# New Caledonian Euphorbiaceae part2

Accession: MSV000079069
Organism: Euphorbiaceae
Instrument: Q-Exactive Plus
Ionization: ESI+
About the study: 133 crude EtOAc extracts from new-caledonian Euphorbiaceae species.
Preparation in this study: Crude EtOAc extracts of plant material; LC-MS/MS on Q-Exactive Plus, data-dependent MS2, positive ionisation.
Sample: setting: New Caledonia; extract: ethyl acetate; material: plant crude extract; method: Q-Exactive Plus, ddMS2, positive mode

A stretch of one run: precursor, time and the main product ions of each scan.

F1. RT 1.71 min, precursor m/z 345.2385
[
• {55.0548, 2}
• {69.0704, 4}
• {96.0810, 6}
• {114.0915, 100}
• {115.0755, 3}
• {115.0950, 2}
• {132.1019, 17}
• {137.0596, 2}
• {195.1493, 2}
• {214.1434, 4}
• {227.1754, 8}
• {228.1593, 57}
• {229.1632, 2}
• {245.1856, 14}
• {327.2277, 20}
]

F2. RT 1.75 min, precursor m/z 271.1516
[
• {66.0289, 10}
• {114.0919, 5}
• {153.0699, 7}
• {165.0699, 26}
• {181.0652, 5}
• {183.0801, 22}
• {211.0758, 20}
• {246.1240, 6}
• {271.1516, 100}
]

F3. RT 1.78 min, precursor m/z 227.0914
[
• {91.0545, 2}
• {93.0702, 12}
• {114.0914, 3}
• {121.0648, 90}
• {122.0681, 3}
• {140.0465, 18}
• {149.0595, 39}
• {150.0633, 2}
• {155.0700, 12}
• {159.0548, 5}
• {166.0082, 2}
• {167.0038, 9}
• {167.0699, 6}
• {177.0544, 100}
• {178.0577, 6}
• {181.0858, 52}
• {203.9375, 3}
]

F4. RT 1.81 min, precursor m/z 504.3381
[
• {87.0444, 4}
• {89.0601, 100}
• {133.0858, 28}
]

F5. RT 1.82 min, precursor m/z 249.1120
[
• {128.0619, 6}
• {129.0699, 24}
• {131.0856, 35}
• {141.0698, 6}
• {143.0855, 11}
• {145.0648, 8}
• {157.0647, 18}
• {159.0804, 74}
• {161.0961, 21}
• {170.0724, 9}
• {171.0801, 18}
• {173.0594, 7}
• {175.0749, 6}
• {187.0752, 53}
• {189.0910, 30}
• {199.0751, 10}
• {204.0779, 33}
• {205.0849, 6}
• {216.0780, 13}
• {221.1170, 7}
• {231.1013, 23}
• {249.1119, 100}
]

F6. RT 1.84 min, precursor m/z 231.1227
[
• {55.0185, 3}
• {55.0549, 16}
• {57.0342, 13}
• {67.0548, 2}
• {69.0341, 22}
• {69.0705, 14}
• {83.0860, 100}
• {84.0892, 4}
• {87.0446, 6}
• {87.0811, 3}
• {93.0704, 4}
• {95.0859, 4}
• {111.0807, 36}
• {121.0651, 3}
• {129.0547, 7}
• {129.0912, 5}
• {139.0751, 6}
• {157.0859, 17}
• {175.0964, 14}
• {231.1232, 6}
]

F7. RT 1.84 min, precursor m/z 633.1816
[
• {109.0289, 3}
• {127.0389, 5}
• {137.0599, 3}
• {149.0595, 16}
• {151.0388, 47}
• {153.0181, 67}
• {154.0210, 2}
• {171.0288, 8}
• {177.0545, 100}
• {178.0586, 2}
• {181.0645, 3}
• {241.0857, 7}
• {273.1112, 12}
• {301.1071, 7}
]

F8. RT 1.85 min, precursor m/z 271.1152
[
• {165.0701, 16}
• {184.8767, 17}
• {211.0763, 18}
• {271.1153, 100}
]

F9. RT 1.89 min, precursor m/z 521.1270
[
• {74.9474, 10}
• {89.0603, 19}
• {90.1274, 9}
• {150.8430, 9}
• {191.0313, 11}
• {192.0032, 13}
• {192.0391, 22}
• {206.0550, 42}
• {207.0619, 14}
• {521.1251, 100}
]

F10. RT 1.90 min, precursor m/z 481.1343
[
• {85.0290, 5}
• {103.0396, 4}
• {127.0394, 2}
• {153.0183, 100}
• {154.0217, 4}
• {171.0292, 2}
• {178.0629, 3}
• {191.0709, 2}
• {194.0573, 3}
• {197.0811, 3}
• {209.0816, 5}
• {220.0728, 2}
• {221.0809, 5}
• {223.0973, 2}
• {247.0960, 10}
• {249.0761, 3}
• {251.0918, 3}
• {255.0492, 5}
• {275.0916, 17}
• {293.1019, 3}
]

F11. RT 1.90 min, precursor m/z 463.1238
[
• {153.0183, 100}
• {154.0217, 5}
• {183.0652, 2}
• {204.0774, 3}
• {216.0788, 2}
• {221.0809, 5}
• {232.0730, 5}
• {236.0680, 2}
• {244.0730, 3}
• {247.0963, 17}
• {248.1005, 2}
• {249.0770, 2}
• {275.0912, 22}
• {293.1021, 4}
• {446.2628, 4}
]

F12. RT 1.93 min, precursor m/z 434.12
[
• {271.0592, 5}
• {283.0598, 81}
• {284.0636, 33}
• {295.0601, 8}
• {297.0752, 5}
• {309.0742, 12}
• {313.0704, 100}
• {314.0737, 34}
• {323.0905, 24}
• {324.0941, 9}
• {337.0702, 31}
• {338.0734, 13}
• {343.0803, 5}
• {349.0716, 8}
• {350.0744, 5}
• {351.0847, 8}
• {361.0711, 7}
• {367.0806, 6}
• {379.0827, 12}
• {380.0844, 7}
• {397.0915, 15}
• {398.0962, 9}
]

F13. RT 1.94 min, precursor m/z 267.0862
[
• {71.0134, 6}
• {109.0650, 6}
• {133.0284, 19}
• {137.0598, 10}
• {144.9470, 3}
• {155.0703, 6}
• {165.0546, 33}
• {167.0698, 9}
• {171.0648, 3}
• {179.0706, 5}
• {181.0494, 100}
• {182.0531, 7}
• {197.0808, 18}
• {207.0650, 15}
]

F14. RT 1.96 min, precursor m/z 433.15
[
• {71.0524, 4}
• {74.0415, 4}
• {224.0729, 6}
• {283.0596, 72}
• {284.0642, 8}
• {289.2141, 5}
• {297.0741, 6}
• {313.0699, 100}
• {316.7297, 6}
• {323.0905, 18}
• {337.0707, 30}
• {349.0696, 6}
• {367.0783, 5}
• {379.0799, 19}
• {397.0920, 23}
• {433.1462, 26}
]

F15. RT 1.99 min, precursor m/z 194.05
[
• {105.0702, 2}
• {133.0284, 100}
• {133.0644, 3}
• {134.0316, 16}
• {137.0596, 18}
• {138.0630, 3}
• {149.0597, 13}
• {161.0596, 3}
• {165.0546, 20}
• {166.0581, 4}
• {178.0259, 42}
• {179.0294, 7}
• {194.0527, 99}
]

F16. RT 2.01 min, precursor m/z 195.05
[
• {90.9483, 3}
• {117.0337, 6}
• {118.9250, 7}
• {133.0285, 34}
• {134.0318, 100}
• {135.0338, 11}
• {137.0599, 6}
• {138.0630, 19}
• {145.0284, 43}
• {149.0598, 8}
• {150.0631, 13}
• {163.0394, 5}
• {165.0543, 3}
• {166.0581, 22}
• {166.9954, 3}
• {167.0595, 3}
• {173.0196, 5}
• {177.0547, 41}
• {178.0260, 5}
• {179.0295, 49}
• {180.0310, 8}
]

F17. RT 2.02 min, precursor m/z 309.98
[
• {55.9350, 3}
• {163.0389, 2}
• {164.0467, 36}
• {177.0181, 19}
• {192.0417, 100}
• {193.0475, 10}
• {214.0340, 20}
• {221.9611, 5}
• {223.0391, 13}
• {239.9707, 4}
• {250.9634, 4}
• {280.0421, 2}
• {281.0229, 6}
• {299.0342, 5}
]

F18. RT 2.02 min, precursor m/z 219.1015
[
• {129.0700, 15}
• {131.0856, 26}
• {134.9565, 4}
• {141.0699, 17}
• {157.0110, 4}
• {157.0650, 18}
• {158.0728, 8}
• {159.0064, 6}
• {159.0805, 30}
• {160.0524, 3}
• {161.0961, 4}
• {169.0646, 13}
• {170.0725, 5}
• {174.0676, 45}
• {175.0753, 14}
• {186.0675, 12}
• {189.0910, 100}
• {190.0942, 7}
• {191.1066, 8}
• {201.0910, 40}
• {202.0939, 3}
• {219.1016, 46}
]

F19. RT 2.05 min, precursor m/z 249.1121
[
• {129.0700, 22}
• {131.0856, 35}
• {141.0699, 6}
• {143.0855, 10}
• {144.0569, 8}
• {145.0648, 8}
• {157.0648, 17}
• {159.0804, 79}
• {161.0960, 25}
• {169.0760, 7}
• {170.0724, 8}
• {171.0803, 17}
• {173.0596, 7}
• {187.0753, 56}
• {189.0910, 27}
• {199.0752, 10}
• {203.0705, 6}
• {204.0780, 35}
• {216.0780, 14}
• {221.1166, 7}
• {231.1014, 23}
• {249.1120, 100}
]

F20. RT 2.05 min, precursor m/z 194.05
[
• {105.0702, 2}
• {116.9298, 3}
• {133.0285, 100}
• {134.0318, 14}
• {135.0443, 5}
• {137.0598, 17}
• {138.0634, 2}
• {145.0284, 3}
• {149.0598, 12}
• {161.0595, 2}
• {165.0548, 20}
• {166.0583, 4}
• {166.9952, 5}
• {177.0544, 3}
• {178.0260, 45}
• {179.0297, 7}
• {185.0055, 4}
• {194.0530, 97}
]

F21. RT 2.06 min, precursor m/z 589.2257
[
• {56.9188, 2}
• {117.1330, 2}
• {220.1402, 2}
• {397.1238, 12}
• {443.1671, 13}
• {487.2017, 2}
• {574.2062, 4}
• {589.2258, 100}
]

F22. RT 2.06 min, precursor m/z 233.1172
[
• {117.0699, 10}
• {141.0701, 22}
• {143.0856, 12}
• {144.0571, 8}
• {145.0649, 40}
• {145.1012, 19}
• {155.0853, 10}
• {158.0727, 29}
• {169.0646, 22}
• {171.0807, 8}
• {173.0602, 14}
• {173.0961, 68}
• {177.0544, 9}
• {183.0791, 6}
• {186.0676, 7}
• {191.0705, 6}
• {192.0781, 30}
• {201.0910, 88}
• {202.0945, 7}
• {205.0860, 19}
• {218.0937, 10}
• {233.1172, 100}
]

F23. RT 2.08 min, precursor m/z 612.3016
[
• {71.0499, 3}
• {85.0291, 3}
• {187.0751, 3}
• {201.0912, 2}
• {219.1014, 3}
• {233.1172, 5}
• {249.1120, 100}
• {250.1153, 12}
]

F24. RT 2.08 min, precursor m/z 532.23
[
• {131.0857, 3}
• {159.0805, 9}
• {161.0960, 2}
• {167.0702, 7}
• {187.0754, 15}
• {188.0787, 3}
• {189.0912, 7}
• {204.0787, 4}
• {219.1015, 5}
• {221.1172, 3}
• {231.1012, 4}
• {249.1121, 100}
• {250.1155, 27}
]

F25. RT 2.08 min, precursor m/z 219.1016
[
• {65.0163, 4}
• {107.0499, 4}
• {129.0701, 17}
• {131.0493, 4}
• {131.0857, 31}
• {141.0700, 19}
• {144.0567, 6}
• {157.0650, 20}
• {158.0729, 8}
• {159.0806, 35}
• {161.0960, 4}
• {169.0648, 13}
• {170.0725, 6}
• {174.0677, 45}
• {175.0751, 11}
• {186.0677, 11}
• {187.0753, 9}
• {189.0912, 100}
• {190.0940, 5}
• {191.1068, 6}
• {201.0912, 37}
• {219.1016, 43}
]

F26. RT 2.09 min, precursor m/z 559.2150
[
• {65.0487, 15}
• {130.0003, 2}
• {181.0845, 2}
• {198.1632, 3}
• {286.8708, 2}
• {345.8393, 3}
• {410.0509, 3}
• {559.2152, 100}
]

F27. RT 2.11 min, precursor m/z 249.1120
[
• {65.0738, 7}
• {129.0702, 20}
• {131.0858, 34}
• {143.0855, 9}
• {144.0572, 7}
• {145.0650, 6}
• {157.0652, 18}
• {159.0806, 72}
• {161.0964, 22}
• {169.0766, 7}
• {170.0730, 8}
• {171.0804, 16}
• {173.0600, 8}
• {187.0756, 54}
• {189.0912, 28}
• {199.0752, 12}
• {203.0706, 6}
• {204.0783, 33}
• {216.0781, 13}
• {221.1174, 7}
• {231.1019, 23}
• {249.1123, 100}
]

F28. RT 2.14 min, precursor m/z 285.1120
[
• {96.0807, 3}
• {114.0915, 14}
• {115.0950, 3}
• {161.0596, 16}
• {165.0698, 3}
• {193.0650, 6}
• {210.0671, 3}
• {221.0596, 26}
• {222.0643, 3}
• {225.0909, 31}
• {238.0628, 6}
• {253.0857, 100}
• {254.0907, 12}
• {270.0876, 4}
• {285.1114, 10}
]

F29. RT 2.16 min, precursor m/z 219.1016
[
• {129.0700, 17}
• {131.0856, 32}
• {132.0889, 5}
• {134.9561, 4}
• {141.0699, 16}
• {157.0648, 19}
• {158.0723, 10}
• {159.0805, 30}
• {160.0837, 6}
• {169.0645, 15}
• {170.0714, 6}
• {174.0675, 52}
• {175.0735, 18}
• {186.0675, 14}
• {187.0725, 4}
• {189.0909, 100}
• {190.0943, 24}
• {191.1076, 5}
• {192.9618, 4}
• {201.0909, 39}
• {202.0945, 11}
• {219.1014, 37}
]

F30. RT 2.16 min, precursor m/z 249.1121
[
• {129.0699, 24}
• {131.0855, 35}
• {143.0856, 10}
• {144.0573, 7}
• {145.0646, 7}
• {157.0647, 16}
• {159.0803, 75}
• {161.0959, 20}
• {170.0719, 8}
• {171.0799, 15}
• {173.0595, 7}
• {187.0751, 52}
• {189.0908, 26}
• {199.0749, 9}
• {203.0692, 6}
• {204.0778, 30}
• {205.0851, 6}
• {216.0782, 13}
• {219.1009, 6}
• {221.1168, 9}
• {231.1012, 22}
• {249.1117, 100}
]

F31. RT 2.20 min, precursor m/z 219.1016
[
• {61.0112, 7}
• {129.0699, 11}
• {131.0856, 30}
• {134.9563, 13}
• {141.0698, 16}
• {150.9508, 12}
• {152.9670, 6}
• {157.0110, 15}
• {157.0644, 17}
• {158.0723, 6}
• {159.0064, 29}
• {159.0804, 31}
• {169.0646, 12}
• {174.0674, 45}
• {175.0749, 15}
• {186.0679, 11}
• {189.0908, 100}
• {190.0938, 9}
• {191.1064, 5}
• {192.9617, 18}
• {201.0908, 37}
• {219.1014, 43}
]

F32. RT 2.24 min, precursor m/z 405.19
[
• {105.0703, 2}
• {107.0495, 7}
• {114.0917, 3}
• {131.0493, 8}
• {133.0649, 6}
• {137.0598, 2}
• {145.0648, 2}
• {151.0753, 3}
• {161.0597, 11}
• {163.0754, 14}
• {167.0703, 100}
• {168.0737, 4}
• {181.0860, 5}
• {193.0860, 15}
• {219.1013, 3}
]

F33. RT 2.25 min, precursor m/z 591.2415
[
• {189.0526, 10}
• {257.0995, 11}
• {270.8982, 1}
• {270.9944, 2}
• {314.8378, 1}
• {370.2124, 2}
• {407.9695, 2}
• {445.1830, 16}
• {515.8636, 2}
• {525.5220, 1}
• {573.3634, 36}
• {576.2181, 4}
• {591.2411, 100}
]

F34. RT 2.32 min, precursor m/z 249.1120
[
• {128.0621, 6}
• {129.0700, 22}
• {131.0856, 34}
• {141.0697, 6}
• {143.0854, 10}
• {144.0569, 6}
• {145.0649, 8}
• {157.0647, 16}
• {159.0804, 74}
• {161.0959, 21}
• {170.0720, 6}
• {171.0802, 18}
• {173.0597, 8}
• {187.0752, 55}
• {189.0911, 27}
• {199.0748, 10}
• {204.0779, 38}
• {205.0847, 6}
• {216.0778, 11}
• {221.1165, 6}
• {231.1013, 23}
• {249.1119, 100}
]

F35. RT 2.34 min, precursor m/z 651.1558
[
• {97.0288, 5}
• {127.0391, 8}
• {153.0183, 100}
• {154.0217, 4}
• {169.0495, 13}
• {171.0287, 9}
• {184.0732, 12}
• {185.0797, 6}
• {247.0960, 4}
• {275.0914, 5}
• {293.1021, 4}
]

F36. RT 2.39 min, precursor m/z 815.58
[
• {64.1096, 3}
• {815.5822, 100}
]

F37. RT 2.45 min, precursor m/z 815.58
[
• {100.0056, 1}
• {135.0895, 1}
• {249.3070, 1}
• {371.1950, 1}
• {386.8144, 1}
• {503.8392, 1}
• {564.1282, 1}
• {601.5482, 1}
• {739.3295, 1}
• {815.5795, 100}
]

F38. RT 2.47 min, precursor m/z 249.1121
[
• {129.0700, 23}
• {131.0855, 34}
• {143.0856, 8}
• {144.0569, 8}
• {145.0649, 8}
• {157.0648, 16}
• {159.0804, 77}
• {161.0961, 24}
• {169.0760, 6}
• {170.0726, 7}
• {171.0803, 18}
• {173.0598, 9}
• {187.0753, 52}
• {189.0910, 29}
• {199.0751, 10}
• {203.0699, 6}
• {204.0780, 33}
• {205.0847, 7}
• {216.0781, 12}
• {221.1167, 7}
• {231.1014, 21}
• {249.1119, 100}
]

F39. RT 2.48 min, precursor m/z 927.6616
[
• {927.6611, 100}
]

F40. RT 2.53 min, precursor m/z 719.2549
[
• {107.0493, 7}
• {153.0181, 45}
• {167.0336, 6}
• {167.0701, 33}
• {173.0597, 7}
• {181.0858, 31}
• {187.0749, 9}
• {193.0856, 25}
• {195.0287, 36}
• {217.0854, 11}
• {231.1013, 7}
• {249.1118, 100}
• {263.1062, 5}
• {291.1014, 9}
• {321.1102, 7}
• {323.1272, 9}
• {325.1430, 5}
• {351.1228, 13}
• {352.1266, 6}
• {353.1380, 10}
• {383.1482, 20}
• {384.1517, 8}
]

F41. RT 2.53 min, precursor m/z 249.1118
[
• {128.0616, 6}
• {129.0699, 22}
• {131.0856, 39}
• {143.0853, 10}
• {145.0648, 8}
• {157.0647, 19}
• {159.0803, 83}
• {161.0961, 24}
• {169.0761, 7}
• {170.0721, 7}
• {171.0802, 17}
• {173.0591, 7}
• {187.0751, 52}
• {189.0908, 26}
• {199.0748, 11}
• {203.0704, 8}
• {204.0777, 32}
• {205.0849, 7}
• {216.0778, 12}
• {221.1171, 7}
• {231.1013, 21}
• {249.1118, 100}
]

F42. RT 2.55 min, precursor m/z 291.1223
[
• {129.0700, 5}
• {131.0857, 7}
• {143.0860, 6}
• {157.0650, 5}
• {159.0804, 23}
• {161.0960, 7}
• {170.0725, 17}
• {171.0803, 14}
• {187.0753, 29}
• {189.0910, 13}
• {198.0675, 11}
• {199.0753, 10}
• {204.0780, 11}
• {216.0780, 25}
• {217.0853, 4}
• {219.1016, 5}
• {221.1169, 5}
• {231.1015, 71}
• {232.1045, 5}
• {249.1120, 100}
• {250.1150, 7}
• {291.1229, 36}
]

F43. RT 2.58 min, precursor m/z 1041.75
[
• {1040.7451, 86}
• {1041.7474, 100}
]

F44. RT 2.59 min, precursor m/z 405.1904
[
• {105.0702, 2}
• {107.0494, 8}
• {114.0914, 4}
• {131.0491, 9}
• {133.0646, 7}
• {135.0804, 2}
• {137.0593, 3}
• {145.0646, 2}
• {151.0753, 2}
• {161.0595, 12}
• {163.0752, 14}
• {167.0701, 100}
• {168.0734, 4}
• {181.0857, 4}
• {193.0856, 17}
• {219.1010, 3}
]

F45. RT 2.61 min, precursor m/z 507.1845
[
• {65.9922, 2}
• {114.0914, 5}
• {167.0700, 1}
• {193.0866, 1}
• {355.0632, 44}
• {356.0668, 3}
• {507.1832, 100}
]

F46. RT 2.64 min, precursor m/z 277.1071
[
• {128.0619, 5}
• {141.0696, 4}
• {143.0854, 8}
• {153.0692, 5}
• {159.0804, 8}
• {170.0724, 44}
• {171.0803, 20}
• {173.0959, 5}
• {175.0748, 4}
• {187.0749, 8}
• {188.0830, 4}
• {198.0675, 15}
• {199.0750, 13}
• {203.0703, 6}
• {216.0779, 43}
• {217.0827, 4}
• {219.0650, 8}
• {231.1013, 67}
• {232.1046, 4}
• {249.1121, 4}
• {262.0834, 6}
• {277.1068, 100}
]

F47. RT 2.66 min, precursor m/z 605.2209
[
• {63.9550, 10}
• {63.9588, 23}
• {83.0108, 3}
• {95.0108, 12}
• {112.0135, 5}
• {113.0211, 18}
• {114.0914, 5}
• {131.0492, 3}
• {159.0420, 4}
• {163.0755, 8}
• {185.0421, 30}
• {201.0370, 15}
• {202.0599, 45}
• {203.0521, 100}
• {231.0624, 3}
• {246.0861, 71}
• {247.0927, 11}
• {381.1156, 4}
• {395.1458, 45}
• {425.1522, 15}
• {443.1655, 10}
• {605.2191, 82}
]

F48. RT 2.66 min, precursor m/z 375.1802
[
• {63.9598, 3}
• {63.9635, 2}
• {103.0544, 4}
• {105.0700, 2}
• {107.0493, 5}
• {114.0913, 2}
• {131.0491, 17}
• {133.0647, 5}
• {135.0804, 6}
• {137.0596, 100}
• {138.0630, 4}
• {151.0752, 8}
• {161.0599, 3}
• {163.0752, 30}
• {167.0701, 39}
• {175.0753, 5}
• {187.0753, 2}
• {189.0908, 3}
• {193.0864, 3}
]

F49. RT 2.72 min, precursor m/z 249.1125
[
• {58.0659, 18}
• {63.8909, 9}
• {72.0814, 21}
• {123.1171, 10}
• {129.0702, 17}
• {131.0857, 35}
• {141.0699, 8}
• {143.0853, 10}
• {145.0648, 9}
• {157.0647, 18}
• {159.0805, 79}
• {161.0962, 25}
• {170.0723, 8}
• {171.0804, 17}
• {187.0755, 54}
• {189.0912, 31}
• {199.0756, 11}
• {204.0782, 34}
• {216.0777, 14}
• {218.0943, 7}
• {231.1015, 22}
• {249.1120, 100}
]

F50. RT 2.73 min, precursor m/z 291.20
[
• {105.0700, 3}
• {107.0858, 4}
• {111.0808, 5}
• {119.0856, 3}
• {159.0807, 3}
• {163.1120, 4}
• {170.0719, 3}
• {171.1160, 3}
• {175.1119, 3}
• {187.0749, 5}
• {205.1225, 3}
• {213.1273, 3}
• {213.1633, 10}
• {216.0784, 4}
• {231.1013, 10}
• {231.1741, 100}
• {232.1774, 8}
• {237.1635, 2}
• {249.1118, 17}
• {255.1740, 19}
• {273.1846, 19}
• {274.1878, 3}
]

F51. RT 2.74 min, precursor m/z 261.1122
[
• {131.0855, 6}
• {141.0698, 10}
• {157.0645, 4}
• {158.0727, 2}
• {159.0803, 11}
• {169.0646, 8}
• {170.0724, 5}
• {174.0674, 8}
• {175.0754, 4}
• {186.0673, 13}
• {187.0749, 2}
• {189.0908, 42}
• {190.0942, 3}
• {191.1065, 4}
• {201.0907, 100}
• {202.0941, 6}
• {205.0491, 7}
• {213.0910, 2}
• {219.1013, 61}
• {220.1049, 4}
• {261.1108, 10}
]

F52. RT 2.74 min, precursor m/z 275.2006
[
• {79.0216, 6}
• {83.0860, 8}
• {105.0700, 17}
• {107.0859, 17}
• {119.0856, 17}
• {133.1008, 45}
• {135.0802, 21}
• {135.1167, 9}
• {145.1003, 6}
• {147.1167, 22}
• {151.0385, 7}
• {159.1168, 9}
• {161.0962, 6}
• {173.1324, 40}
• {191.1065, 19}
• {191.1427, 17}
• {201.1273, 18}
• {215.1788, 7}
• {217.1584, 20}
• {219.1375, 8}
• {257.1899, 42}
• {275.1999, 100}
]

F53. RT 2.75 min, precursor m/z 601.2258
[
• {114.0914, 21}
• {153.0173, 6}
• {185.0996, 4}
• {351.8305, 4}
• {455.1631, 8}
• {514.6965, 4}
• {601.2245, 100}
]

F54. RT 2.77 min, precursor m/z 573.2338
[
• {111.0443, 3}
• {167.0698, 5}
• {187.0752, 8}
• {189.0911, 2}
• {199.0751, 3}
• {205.0861, 2}
• {216.0780, 5}
• {217.0865, 3}
• {219.1013, 4}
• {231.1016, 42}
• {232.1056, 2}
• {247.0969, 3}
• {249.1121, 44}
• {250.1163, 3}
• {291.1228, 100}
• {292.1262, 7}
• {321.1114, 3}
• {333.1130, 2}
• {365.1395, 3}
]

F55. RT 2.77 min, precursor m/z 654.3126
[
• {85.0288, 3}
• {231.1018, 14}
• {233.1173, 5}
• {249.1125, 13}
• {291.1229, 100}
• {292.1267, 6}
]

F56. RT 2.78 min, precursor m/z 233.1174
[
• {63.9616, 5}
• {117.0703, 10}
• {141.0699, 13}
• {143.0859, 12}
• {144.0572, 9}
• {145.0650, 39}
• {145.1013, 18}
• {155.0856, 10}
• {158.0728, 30}
• {169.0645, 14}
• {171.0806, 9}
• {172.0878, 5}
• {173.0600, 10}
• {173.0962, 60}
• {177.0547, 7}
• {186.0677, 7}
• {192.0783, 9}
• {201.0911, 54}
• {202.0959, 5}
• {205.0860, 11}
• {218.0945, 10}
• {233.1174, 100}
]

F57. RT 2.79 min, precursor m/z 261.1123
[
• {131.0857, 6}
• {141.0696, 11}
• {157.0649, 6}
• {158.0723, 3}
• {159.0803, 11}
• {169.0646, 10}
• {170.0724, 5}
• {174.0673, 9}
• {175.0745, 5}
• {186.0673, 14}
• {187.0745, 4}
• {189.0908, 47}
• {190.0945, 3}
• {191.1067, 4}
• {201.0907, 100}
• {202.0938, 8}
• {219.1013, 61}
• {220.1048, 5}
• {261.1120, 9}
]

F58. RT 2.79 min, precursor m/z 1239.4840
[
• {107.0495, 2}
• {167.0701, 23}
• {181.0858, 6}
• {193.0859, 5}
• {353.1385, 2}
• {377.1356, 2}
• {385.1646, 4}
• {407.1457, 2}
• {425.1575, 4}
• {485.1776, 8}
• {571.2150, 13}
• {616.2115, 4}
• {631.2354, 100}
• {632.2388, 12}
]

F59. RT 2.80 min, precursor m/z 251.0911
[
• {145.0645, 2}
• {161.0596, 2}
• {173.0962, 3}
• {175.0751, 2}
• {181.0860, 2}
• {189.0543, 3}
• {190.0624, 35}
• {191.0683, 2}
• {201.0910, 2}
• {205.0495, 15}
• {207.0652, 27}
• {208.0688, 2}
• {217.0490, 6}
• {218.0574, 20}
• {219.0643, 3}
• {221.0444, 22}
• {233.0436, 2}
• {233.1163, 3}
• {235.0598, 12}
• {236.0678, 58}
• {237.0704, 3}
• {251.0912, 100}
]

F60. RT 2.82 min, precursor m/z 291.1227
[
• {63.9361, 21}
• {129.0700, 5}
• {131.0853, 9}
• {143.0854, 6}
• {157.0642, 5}
• {159.0802, 21}
• {161.0961, 6}
• {170.0723, 20}
• {171.0802, 13}
• {187.0753, 26}
• {189.0909, 12}
• {198.0675, 12}
• {199.0752, 9}
• {204.0781, 13}
• {216.0781, 28}
• {217.0847, 3}
• {221.1173, 6}
• {231.1013, 74}
• {232.1041, 5}
• {249.1118, 100}
• {250.1150, 9}
• {291.1223, 35}
]
